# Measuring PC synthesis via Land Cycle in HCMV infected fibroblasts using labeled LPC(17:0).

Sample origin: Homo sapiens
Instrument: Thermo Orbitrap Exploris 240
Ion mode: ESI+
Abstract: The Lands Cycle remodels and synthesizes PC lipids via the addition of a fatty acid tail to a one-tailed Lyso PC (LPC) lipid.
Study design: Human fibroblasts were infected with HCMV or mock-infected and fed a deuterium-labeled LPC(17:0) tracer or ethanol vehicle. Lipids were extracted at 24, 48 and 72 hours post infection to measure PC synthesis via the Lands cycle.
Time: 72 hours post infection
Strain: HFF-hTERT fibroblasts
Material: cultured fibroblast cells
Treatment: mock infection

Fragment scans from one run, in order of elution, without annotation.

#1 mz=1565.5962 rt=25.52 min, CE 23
150.5852	19
157.9694	20
177.9868	26
202.0781	84
228.9662	100
230.2489	20
286.8029	22
298.5092	24
300.2949	19
419.5756	18
758.8513	25

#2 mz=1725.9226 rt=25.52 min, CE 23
167.8393	15
179.2348	13
202.0780	100
237.0143	13
336.8021	13
422.3073	14
869.8939	14
876.3820	17
984.0765	16
1035.6969	14
1232.6804	21
1543.3507	17

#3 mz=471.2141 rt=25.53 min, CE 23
67.9748	13
101.9042	13
103.0529	13
130.0737	13
197.8129	14
202.0453	14
202.0777	68
471.2127	100

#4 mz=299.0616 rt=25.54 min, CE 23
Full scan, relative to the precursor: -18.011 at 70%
160.8963	19
178.0532	17
202.0780	100
225.1272	32
258.9520	17

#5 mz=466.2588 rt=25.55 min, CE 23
63.0672	95
128.8848	100
169.0817	98
266.7831	100

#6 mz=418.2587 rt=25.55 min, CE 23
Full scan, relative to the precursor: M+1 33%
52.9862	75
88.9781	100
125.8270	70
156.1574	77

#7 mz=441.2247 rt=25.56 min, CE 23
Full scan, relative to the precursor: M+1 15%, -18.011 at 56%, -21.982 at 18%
65.0325	4
69.9217	4
88.0901	4
120.8380	4
171.8500	3
201.2129	3
228.9670	5
280.9076	3
298.7533	4
326.9376	3
351.7694	3
441.2243	100

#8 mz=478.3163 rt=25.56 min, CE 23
123.9112	84
228.9673	100
277.9056	85
340.9852	71
381.7881	94
445.1478	80

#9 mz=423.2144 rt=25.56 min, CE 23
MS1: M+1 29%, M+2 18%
81.0138	6
228.9610	7
284.3244	6
323.9067	6
406.1350	6
423.2137	100

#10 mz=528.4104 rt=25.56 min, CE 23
65.0874	94
82.0333	97
335.9725	88
480.7070	100

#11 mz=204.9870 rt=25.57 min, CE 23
85.9515	13
88.9782	25
138.0830	14
202.0896	26
204.9867	100

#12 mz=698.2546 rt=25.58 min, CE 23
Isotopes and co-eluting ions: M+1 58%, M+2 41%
80.9687	44
86.1204	46
175.0606	42
202.0893	100
228.9643	58
515.2543	54
543.8910	45
